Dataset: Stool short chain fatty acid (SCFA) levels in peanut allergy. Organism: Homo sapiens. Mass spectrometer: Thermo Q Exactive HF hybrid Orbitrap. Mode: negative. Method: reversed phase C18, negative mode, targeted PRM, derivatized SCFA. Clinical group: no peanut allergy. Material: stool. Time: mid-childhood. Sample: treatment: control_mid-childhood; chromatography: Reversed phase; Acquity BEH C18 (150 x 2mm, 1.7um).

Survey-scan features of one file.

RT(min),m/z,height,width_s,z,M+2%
10.62,235.8618,1.8e4,10,-,-
10.62,195.0046,1.2e4,10,-,-
10.62,374.0142,9.1e3,2,-,-
10.62,465.0549,8.1e3,5,-,-
10.63,322.9978,9.9e3,10,-,-
10.63,479.0175,7.0e3,3,-,-
10.63,377.0448,9.6e3,25,-,-
10.63,187.0971,8.2e3,3,-,-
10.64,174.9982,1.3e4,6,-,-
10.64,212.9979,8.9e3,8,-,-
10.64,241.8922,8.3e3,4,-,-
10.64,230.9872,7.5e3,1,-,-
10.64,188.8872,7.0e3,2,-,-
10.64,320.0811,2.0e4,3,-,-
10.64,347.1003,1.1e4,3,-,-
10.64,187.0183,7.9e3,2,-,-
10.64,457.0323,7.2e3,3,-,-
10.64,304.9153,8.3e3,6,-,-
10.64,393.0561,8.0e3,5,-,-
10.64,155.8734,7.9e3,4,-,-
10.64,352.9887,7.9e3,3,-,-
10.64,273.9188,7.3e3,5,-,-
10.65,414.1506,2.1e4,5,-,-
10.66,261.1891,2.2e4,4,-,-
10.66,281.0058,1.1e4,8,-,-
10.66,485.0253,7.6e3,4,-,-
10.66,367.0602,1.0e4,31,-,-
10.66,229.8743,8.8e3,11,-,-
10.66,152.9962,8.6e3,7,-,-
10.66,392.0052,8.4e3,1,-,-
10.66,185.0274,7.6e3,4,-,-
10.67,193.9263,8.4e3,2,-,-
10.67,261.0161,7.2e3,3,-,-
10.67,306.9822,8.8e3,2,-,-
10.67,359.0342,7.9e3,3,-,-
10.68,342.9840,1.4e4,16,-,-
10.68,403.2343,1.2e4,3,-,-
10.68,368.8902,1.0e4,40,-,-
10.68,379.0046,7.8e3,2,-,-
10.68,442.8947,9.0e3,7,-,-
10.68,381.0358,7.0e3,2,-,-
10.68,335.0541,9.4e3,7,-,-
10.68,409.0509,9.1e3,4,-,-
10.68,356.9797,8.9e3,4,-,-
10.69,343.8676,1.0e4,19,-,-
10.69,372.9747,9.1e3,7,-,-
10.69,361.0499,6.9e3,3,-,-
10.69,218.0570,1.6e4,3,-,-
10.69,319.0804,1.3e4,3,-,-
10.69,463.0395,9.3e3,4,-,-
10.69,301.0280,8.1e3,2,-,-
10.70,255.1514,1.1e4,2,-,-
10.70,216.9928,7.4e3,2,-,-
10.70,289.0325,6.3e3,2,-,-
10.70,166.0139,7.5e3,3,-,-
10.71,294.1352,8.4e3,2,-,-
10.71,443.8659,7.0e3,2,-,-
10.71,229.1446,1.6e4,4,-,-
10.71,397.0907,1.3e4,2,-,-
10.71,227.0110,7.6e3,1,-,-
10.71,446.9918,7.0e3,2,-,-
10.71,234.7615,1.2e4,39,-,-
10.71,306.9989,8.5e3,3,-,-
10.71,352.9887,7.3e3,2,-,-
10.72,282.9500,9.0e3,13,-,-
10.72,229.9010,8.0e3,3,-,-
10.72,469.0139,7.2e3,2,-,-
10.72,281.0058,1.2e4,2,-,-
10.72,241.8922,7.7e3,3,-,-
10.72,375.0292,7.6e3,2,-,-
10.72,393.0561,7.6e3,4,-,-
10.73,235.9906,1.7e4,11,-,-
10.73,304.9149,1.1e4,4,-,-
10.73,468.1896,9.3e3,2,-,-
10.73,379.0047,7.3e3,2,-,-
10.73,322.9978,6.7e3,2,-,-
10.73,293.0034,1.1e4,5,-,-
10.73,286.0969,9.7e3,2,-,-
10.73,285.0011,8.7e3,2,-,-
10.74,187.8884,8.2e3,4,-,-
10.74,261.0160,6.6e3,2,-,-
10.74,360.9936,1.0e4,20,-,-
10.74,196.9467,8.3e3,3,-,-
10.75,330.8997,9.4e3,4,-,-
10.75,187.9414,8.6e3,2,-,-
10.75,381.0361,8.5e3,2,-,-
10.75,315.1817,1.2e4,3,-,-
10.75,247.0201,8.6e3,1,-,-
10.75,493.0135,1.0e4,4,-,-
10.75,234.9837,9.0e3,2,-,-
10.75,299.1492,8.0e3,14,-,-
10.75,287.1223,7.1e3,1,-,-
10.75,174.9964,6.6e3,2,-,-
10.76,214.9935,2.5e4,11,-,-
10.76,374.0143,1.1e4,5,-,-
10.76,344.0073,9.5e3,4,-,-
10.76,264.9348,9.1e3,8,-,-
10.76,162.9981,8.4e3,8,-,-
10.76,308.9166,8.1e3,5,-,-
10.76,331.0591,9.2e3,3,-,-
